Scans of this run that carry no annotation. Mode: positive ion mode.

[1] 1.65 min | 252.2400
  Peak m/z  Abundance
=====================
  113.1523          4
  138.1735         32
  138.9630          3
  154.0876          2
  155.1717          3
  180.2197        100
  180.8676          8
  192.2197          1
  195.1549         16
  195.8491          3
  211.1719          2
  234.2635          8
  235.2714          1

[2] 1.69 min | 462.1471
  Peak m/z  Abundance
=====================
  184.1382          3
  213.0698          3
  251.1821          3
  281.3097          3
  341.3241          3
  363.4189          3
  381.3989          9
  397.7693          4
  399.2518         15
  402.1552          4
  403.1096          5
  417.4223          9
  444.1971         26
  445.2804        100

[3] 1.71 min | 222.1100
  Peak m/z  Abundance
=====================
  103.9850          3
  123.1413          3
  137.1587          5
  139.0849         14
  149.1496          5
  163.1818         13
  164.1773          9
  165.1407          4
  178.1388        100
  179.1597         35
  180.9664         37
  192.1566          5

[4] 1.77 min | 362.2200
  Peak m/z  Abundance
=====================
  232.1755         77
  239.2134         28
  250.1777         17
  281.2423         16
  288.2668         16
  299.2056         39
  300.1307         20
  302.2997         49
  303.0569         18
  309.1385         22
  317.3254         58
  344.2618         86
  345.2320        100
  345.9825         24

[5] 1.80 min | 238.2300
  Peak m/z  Abundance
=====================
  112.0204          4
  138.1388         49
  155.0140          4
  166.2105        100
  167.0934          4
  178.1884          8
  180.1916          8
  181.1984         13
  195.2442         13
  197.1343         26
  198.0529          7
  212.2162          4
  220.2151         34
  221.2238         17

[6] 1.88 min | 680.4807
  Peak m/z  Abundance
=====================
  421.4505         25
  582.2263         21
  583.2170         20
  596.0505         23
  604.8841         23
  609.5637         22
  617.6030         25
  620.0697         18
  622.8431         20
  624.5992         21
  658.8746         35
  662.4160        100
  663.3062         40
  664.4000         34

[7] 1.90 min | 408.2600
  Peak m/z  Abundance
=====================
  115.1055         17
  267.2616          9
  327.2631         12
  329.3999         12
  345.3861         28
  348.2057         14
  349.2529         34
  361.1974         11
  363.3990         83
  364.2795         10
  366.9549         15
  390.3220        100
  391.1996         27
  399.4722         13

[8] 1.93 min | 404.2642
  Peak m/z  Abundance
=====================
  109.0812          8
  306.1255         10
  321.2220         16
  323.3100         24
  341.2799         81
  342.3037         18
  344.2726         33
  346.3190         16
  359.2591         74
  360.0085         17
  368.6864          8
  369.4038         13
  386.2903         69
  387.3585        100

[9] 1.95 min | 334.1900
  Peak m/z  Abundance
=====================
   99.1117         31
  101.1396         19
  113.1190         18
  157.0231         21
  167.1952         25
  241.2865         17
  249.0598         17
  271.0179         50
  274.2395         30
  275.3091         19
  289.2693         64
  299.0987         22
  316.2359         70
  317.3148        100

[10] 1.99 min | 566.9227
  Peak m/z  Abundance
=====================
  381.3957         23
  395.3785         13
  425.2923         17
  428.3763         13
  469.2034         16
  492.0001         15
  507.3236        100
  521.9474         20
  523.5360         19
  526.1379         63
  545.7858         14
  548.3793         37
  549.4105         90
  550.3477         32

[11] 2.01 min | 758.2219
  Peak m/z  Abundance
=====================
  149.0448         66
  167.0562         22
  184.0734         13
  221.0845         39
  225.0432         20
  239.0948         23
  281.0513         49
  299.0616        100
  341.0171         35
  344.9752         22
  355.0698         37
  359.0285         66
  415.0360         51
  429.0870         16

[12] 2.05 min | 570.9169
  Peak m/z  Abundance
=====================
  273.9072         22
  295.1868         27
  430.8519         23
  449.3327         20
  473.2255         50
  507.4289         23
  511.0253         90
  526.0876         43
  529.3043         21
  530.1425         50
  535.5211         24
  552.7366        100
  553.3605         72
  554.2493         89

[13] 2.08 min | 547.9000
  Peak m/z  Abundance
=====================
  311.2042         39
  450.2415         27
  463.6991         27
  467.4111         25
  482.4561         24
  484.7813         30
  488.1577         30
  489.3899         37
  503.3623         32
  512.3785         24
  529.5187         91
  530.4673        100
  531.4862         33
  539.4944         37

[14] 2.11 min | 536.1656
  Peak m/z  Abundance
=====================
  149.0449         50
  167.0555         17
  221.0843         11
  223.0636         10
  225.0427          3
  239.0950          7
  281.0512         54
  299.0618        100
  326.9651          3
  341.0179          7
  344.9763         22
  359.0286         17
  415.0365         47
  503.1073          3

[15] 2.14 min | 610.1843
  Peak m/z  Abundance
=====================
  149.0447         16
  167.0555          6
  221.0841         28
  225.0425          3
  239.0947         17
  281.0511         13
  285.0094         32
  299.0615         22
  344.9763          5
  355.0698        100
  400.9843         10
  415.0363         11
  418.9950          8
  489.0564          2

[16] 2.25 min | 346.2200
  Peak m/z  Abundance
=====================
  137.0653         10
  249.2446         12
  265.2165         13
  283.1357         38
  284.0180          8
  286.1261         25
  288.2762         11
  289.0518         10
  301.2732         61
  302.2761         29
  304.9116         14
  311.2325         16
  328.3633         55
  329.2863        100

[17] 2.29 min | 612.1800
  Peak m/z  Abundance
=====================
  149.0448         25
  221.0842         27
  223.0808         11
  239.0947         19
  285.0095         27
  286.0105         11
  287.0062         21
  299.0621         18
  301.0598         16
  355.0698         63
  356.0705         39
  357.0674        100
  402.9817         11
  417.0343         14

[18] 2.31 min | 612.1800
  Peak m/z  Abundance
=====================
  281.1651          4
  282.1787          4
  283.1856          4
  355.1420         71
  356.1754         40
  357.1544        100
  357.8755          5
  371.1256          3
  372.0993          2
  373.1901          5
  549.4631          3
  579.3145         10
  594.0591          7
  595.3917          8

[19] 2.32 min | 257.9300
  Peak m/z  Abundance
=====================
   98.9754         12
   99.0819          7
  198.1938          7
  214.9157          8
  219.1590          7
  257.9323        100

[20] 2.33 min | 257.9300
  Peak m/z  Abundance
=====================
  124.1136          3
  148.1925          6
  157.9637          3
  173.2140         14
  197.2000          9
  198.1665         18
  213.0934          3
  214.0069          4
  216.9944          7
  221.9149          4
  223.2169          7
  240.2936         33
  241.2066        100
  255.2370          4

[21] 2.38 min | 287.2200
  Peak m/z  Abundance
=====================
   96.0098          3
  123.1130          2
  125.0000          4
  128.9532          5
  154.9745          3
  160.9763          5
  172.8667          3
  177.0674        100
  178.0721          3
  203.1275          4
  224.9662          8
  229.9919          3
  231.8347          2
  251.7322          3

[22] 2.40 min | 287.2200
  Peak m/z  Abundance
=====================
  177.1891         81
  187.1830          9
  195.1251         10
  213.2504         18
  225.1723         35
  229.0556         10
  241.2521         12
  242.2314         17
  243.1826         44
  245.2851         55
  259.2349         15
  269.2323        100
  270.2507         32
  278.7165         10

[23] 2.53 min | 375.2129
  Peak m/z  Abundance
=====================
   97.0916         13
  157.1876         11
  169.0862         11
  213.2533          9
  278.1414         15
  279.2609         14
  295.2650         13
  302.3179         17
  313.3115         66
  317.3309          9
  318.2437         15
  331.2577         77
  341.2650         67
  359.2706        100

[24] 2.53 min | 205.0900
  Peak m/z  Abundance
=====================
  106.9081         12
  135.1173         16
  145.1005         13
  149.1337         15
  159.1158         21
  163.0760         12
  163.1120         23
  177.0913         18
  181.9789         15
  182.9146         25
  187.1109         26
  187.1505         14
  188.1644         16
  205.0863        100

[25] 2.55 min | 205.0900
  Peak m/z  Abundance
=====================
   61.0094          3
   96.0341         10
  139.0260          4
  145.1358          7
  149.0973          4
  150.1008          4
  163.1474         18
  164.1675        100
  187.2205         37

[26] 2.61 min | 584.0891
  Peak m/z  Abundance
=====================
  405.1020         25
  437.3143         18
  441.3777         18
  486.3006         26
  503.4325         19
  521.2906         23
  526.7330         21
  527.5139         17
  539.2756         23
  540.4240         18
  565.3792         23
  566.5371        100
  567.4798         44
  575.2363         37

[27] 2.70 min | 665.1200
  Peak m/z  Abundance
=====================
  524.2449         18
  525.2313         44
  542.2413         29
  543.1968         66
  552.5396         11
  553.6740          7
  607.5836         13
  608.5632        100
  609.5786         35
  646.6619         11
  647.5670         20
  648.6320          9
  653.5805          6
  656.0214          6

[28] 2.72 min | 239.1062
  Peak m/z  Abundance
=====================
  111.0811          5
  124.1599          5
  133.0462        100
  133.8611         20
  137.1204          4
  151.1929         15
  165.1642          4
  178.2252          4
  179.2195         28
  181.2056          9
  192.1660          6
  203.1743         16
  222.1172         23
  223.0257          6

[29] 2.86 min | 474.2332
  Peak m/z  Abundance
=====================
  123.0956          6
  159.1261          4
  216.1946        100
  236.1369          8
  260.1598         80
  260.7799          7
  298.2665          9
  342.3082          8
  411.3333          4
  429.3484          5
  455.3733          4
  456.3641         14
  457.3622         32
  465.9545         13

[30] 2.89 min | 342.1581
  Peak m/z  Abundance
=====================
  213.1002         20
  240.1883          3
  260.0752          3
  281.2910          6
  286.3116          3
  296.2960          4
  297.3010         20
  298.2697          6
  306.2327          3
  310.2913          5
  323.3706          4
  324.3575         48
  325.2619        100
  326.2070          3

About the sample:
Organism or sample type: Homo sapiens
Instrument: LTQ Orbitrap Velos
Method: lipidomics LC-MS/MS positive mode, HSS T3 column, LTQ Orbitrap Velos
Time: 48 h
Material: primary human airway epithelial cells
Treatment: mock infection
Data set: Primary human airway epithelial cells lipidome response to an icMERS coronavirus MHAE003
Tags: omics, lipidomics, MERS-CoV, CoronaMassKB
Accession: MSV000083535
